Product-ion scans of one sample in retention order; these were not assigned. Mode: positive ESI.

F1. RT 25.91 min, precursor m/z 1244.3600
895.8730 ... 97% | 922.7596 ... 100% | 1141.5117 ... 57% | 1155.8093 ... 78% | 1184.3585 ... 47% | 1185.0220 ... 69% | 1206.7883 ... 36% | 1208.9755 ... 34% | 1219.7773 ... 24% | 1226.2341 ... 55%

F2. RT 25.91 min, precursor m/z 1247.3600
492.3965 ... 74% | 974.9196 ... 100% | 1007.5649 ... 47% | 1020.7442 ... 43% | 1087.8263 ... 45% | 1153.2822 ... 42% | 1186.7950 ... 45% | 1205.4468 ... 59% | 1229.2163 ... 77% | 1230.0571 ... 50%

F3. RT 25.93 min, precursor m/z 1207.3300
149.0450 ... 100% | 221.0865 ... 99% | 223.0835 ... 74% | 281.0503 ... 82% | 386.0208 ... 65% | 514.4066 ... 64% | 542.0571 ... 69% | 636.5177 ... 63% | 898.4304 ... 65% | 1054.1509 ... 74%

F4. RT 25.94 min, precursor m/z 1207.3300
355.0785 ... 52% | 356.1358 ... 48% | 357.1192 ... 49% | 429.1642 ... 53% | 430.0818 ... 64% | 431.1809 ... 100% | 432.1226 ... 56% | 505.1374 ... 49% | 506.1821 ... 42% | 1190.0758 ... 61%

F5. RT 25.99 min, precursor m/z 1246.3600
447.0154 ... 73% | 804.7660 ... 61% | 962.8472 ... 54% | 1019.7407 ... 53% | 1128.2102 ... 100% | 1186.1425 ... 64% | 1186.8206 ... 57% | 1198.9943 ... 55% | 1202.8099 ... 49% | 1210.2161 ... 75%

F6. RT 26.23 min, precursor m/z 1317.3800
747.5590 ... 45% | 898.7867 ... 61% | 1042.9353 ... 38% | 1046.9463 ... 100% | 1099.7726 ... 41% | 1159.1283 ... 64% | 1192.9490 ... 81% | 1212.7827 ... 52% | 1266.9584 ... 54% | 1271.0936 ... 71%

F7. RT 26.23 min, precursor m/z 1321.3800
1065.7021 ... 45% | 1233.9332 ... 69% | 1261.3046 ... 29% | 1270.0995 ... 100% | 1277.9600 ... 51% | 1284.8032 ... 34% | 1298.9832 ... 82% | 1302.9763 ... 26% | 1304.2858 ... 26% | 1308.2542 ... 67%

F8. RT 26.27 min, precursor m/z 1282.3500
355.1859 ... 56% | 356.0969 ... 51% | 357.0881 ... 100% | 358.2170 ... 37% | 359.1156 ... 39% | 429.0359 ... 45% | 430.0931 ... 53% | 431.1644 ... 63% | 1264.1230 ... 43% | 1265.1807 ... 36%

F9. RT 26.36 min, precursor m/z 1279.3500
281.0276 ... 50% | 355.0432 ... 100% | 356.0491 ... 83% | 357.1429 ... 64% | 429.1500 ... 88% | 430.1519 ... 53% | 431.1494 ... 68% | 504.1885 ... 43% | 1261.2491 ... 50% | 1262.2570 ... 62%

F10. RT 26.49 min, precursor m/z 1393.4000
741.6975 ... 45% | 779.8069 ... 38% | 857.0886 ... 36% | 1006.6279 ... 39% | 1207.5687 ... 71% | 1303.2196 ... 100% | 1333.9729 ... 57% | 1336.6537 ... 39% | 1347.7378 ... 73% | 1350.9874 ... 40%

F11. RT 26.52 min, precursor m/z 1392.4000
483.3522 ... 34% | 490.3607 ... 33% | 940.4532 ... 33% | 1274.2991 ... 57% | 1326.6299 ... 35% | 1342.6418 ... 36% | 1345.4211 ... 38% | 1370.3011 ... 32% | 1373.3357 ... 45% | 1374.2804 ... 100%

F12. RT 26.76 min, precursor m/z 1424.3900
324.9819 ... 11% | 327.0994 ... 5% | 341.0458 ... 21% | 355.0432 ... 65% | 359.0607 ... 7% | 369.1302 ... 4% | 415.0476 ... 4% | 429.0552 ... 100% | 503.0984 ... 53% | 577.0835 ... 6%

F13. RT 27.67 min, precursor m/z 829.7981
93.8648 ... 6% | 137.9210 ... 6% | 225.2224 ... 13% | 263.2637 ... 6% | 272.2972 ... 7% | 350.0887 ... 6% | 356.4135 ... 7% | 523.4734 ... 33% | 570.5479 ... 100% | 730.8948 ... 6%

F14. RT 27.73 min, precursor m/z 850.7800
549.5875 ... 32% | 550.5752 ... 100% | 551.5439 ... 95% | 575.6030 ... 19% | 576.6205 ... 61% | 577.6052 ... 77% | 578.6103 ... 46% | 579.5980 ... 47% | 605.6423 ... 19% | 833.8808 ... 40%

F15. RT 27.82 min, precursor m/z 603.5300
247.2966 ... 23% | 263.2569 ... 24% | 264.2937 ... 23% | 265.2749 ... 100% | 319.3151 ... 44% | 320.3112 ... 50% | 321.3061 ... 32% | 339.3170 ... 34% | 528.5635 ... 28% | 546.4952 ... 29%

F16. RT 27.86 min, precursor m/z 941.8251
593.6399 ... 9% | 603.6378 ... 8% | 604.5311 ... 7% | 622.8115 ... 10% | 659.6368 ... 10% | 684.7068 ... 6% | 923.0670 ... 13% | 923.8627 ... 56% | 924.9052 ... 21% | 941.8347 ... 100%

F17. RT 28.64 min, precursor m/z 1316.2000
904.3259 ... 5% | 988.0806 ... 5% | 1078.0854 ... 6% | 1080.9495 ... 9% | 1133.0225 ... 6% | 1138.8126 ... 7% | 1257.0289 ... 10% | 1298.4276 ... 12% | 1299.4011 ... 9% | 1316.2170 ... 100%

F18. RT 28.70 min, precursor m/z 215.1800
119.0658 ... 42% | 121.0658 ... 29% | 133.1081 ... 66% | 135.1198 ... 21% | 145.0968 ... 29% | 147.1350 ... 21% | 159.0862 ... 75% | 173.1735 ... 32% | 187.1421 ... 62% | 215.1805 ... 100%

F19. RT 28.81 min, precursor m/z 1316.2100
853.7765 ... 22% | 913.7557 ... 33% | 936.0082 ... 24% | 980.4497 ... 34% | 1043.1052 ... 22% | 1097.1914 ... 25% | 1252.0385 ... 26% | 1257.9371 ... 25% | 1297.7635 ... 100% | 1298.8909 ... 74%

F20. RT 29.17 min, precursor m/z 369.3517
135.1002 ... 45% | 147.1085 ... 44% | 161.1524 ... 54% | 189.1835 ... 40% | 203.1718 ... 52% | 233.2176 ... 55% | 243.2063 ... 100% | 257.1993 ... 60% | 259.2300 ... 47% | 287.2733 ... 51%

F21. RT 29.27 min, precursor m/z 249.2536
118.1216 ... 28% | 132.0799 ... 100% | 191.0508 ... 3% | 231.1213 ... 9%

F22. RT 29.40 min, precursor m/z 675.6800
305.2510 ... 74% | 306.2113 ... 100% | 307.2758 ... 39% | 369.3382 ... 13% | 370.3473 ... 4% | 615.5654 ... 2% | 617.4800 ... 3% | 657.7579 ... 4%

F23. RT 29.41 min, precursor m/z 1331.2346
673.8275 ... 100% | 674.8542 ... 91% | 680.7364 ... 39% | 830.1033 ... 33% | 1036.1948 ... 42% | 1150.9232 ... 44% | 1274.6565 ... 43% | 1279.2443 ... 44% | 1314.4510 ... 84% | 1315.2164 ... 30%

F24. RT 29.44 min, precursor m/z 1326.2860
618.6031 ... 39% | 674.7579 ... 100% | 675.5688 ... 34% | 1072.1062 ... 41% | 1118.0422 ... 39% | 1283.0577 ... 76% | 1289.9691 ... 68% | 1296.9434 ... 22% | 1309.7314 ... 25% | 1310.8236 ... 26%

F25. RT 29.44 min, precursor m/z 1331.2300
647.5570 ... 32% | 673.6672 ... 98% | 680.7596 ... 100% | 925.6290 ... 29% | 980.8881 ... 30% | 1173.0199 ... 21% | 1226.5400 ... 25% | 1303.3622 ... 37% | 1313.1179 ... 50% | 1322.6401 ... 31%

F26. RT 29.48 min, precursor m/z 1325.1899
663.4528 ... 42% | 673.6430 ... 87% | 674.7740 ... 100% | 675.8531 ... 37% | 717.6244 ... 42% | 1192.5942 ... 32% | 1240.7723 ... 33% | 1263.0454 ... 23% | 1267.4576 ... 29% | 1287.2965 ... 23%

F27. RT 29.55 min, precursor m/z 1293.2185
743.4707 ... 37% | 1039.8212 ... 36% | 1040.8334 ... 35% | 1041.6884 ... 65% | 1042.4861 ... 53% | 1060.7324 ... 43% | 1176.6969 ... 32% | 1238.1127 ... 33% | 1276.2090 ... 100% | 1285.7592 ... 44%

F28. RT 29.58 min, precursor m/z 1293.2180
1041.9852 ... 49% | 1049.2734 ... 37% | 1059.8422 ... 36% | 1207.2577 ... 34% | 1216.3199 ... 45% | 1231.2289 ... 39% | 1233.4010 ... 100% | 1235.3586 ... 40% | 1275.6360 ... 44% | 1285.5698 ... 43%

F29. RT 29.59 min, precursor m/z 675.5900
135.1169 ... 2% | 147.1172 ... 3% | 161.1322 ... 2% | 305.2455 ... 52% | 306.2489 ... 49% | 307.2522 ... 11% | 369.3513 ... 5% | 370.3553 ... 11% | 371.3591 ... 4% | 675.5970 ... 100%

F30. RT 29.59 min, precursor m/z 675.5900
305.2530 ... 100% | 306.2453 ... 90% | 307.2529 ... 20% | 369.3650 ... 2% | 370.3750 ... 5% | 675.5845 ... 89%

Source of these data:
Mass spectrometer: LTQ Velos ETD
Sample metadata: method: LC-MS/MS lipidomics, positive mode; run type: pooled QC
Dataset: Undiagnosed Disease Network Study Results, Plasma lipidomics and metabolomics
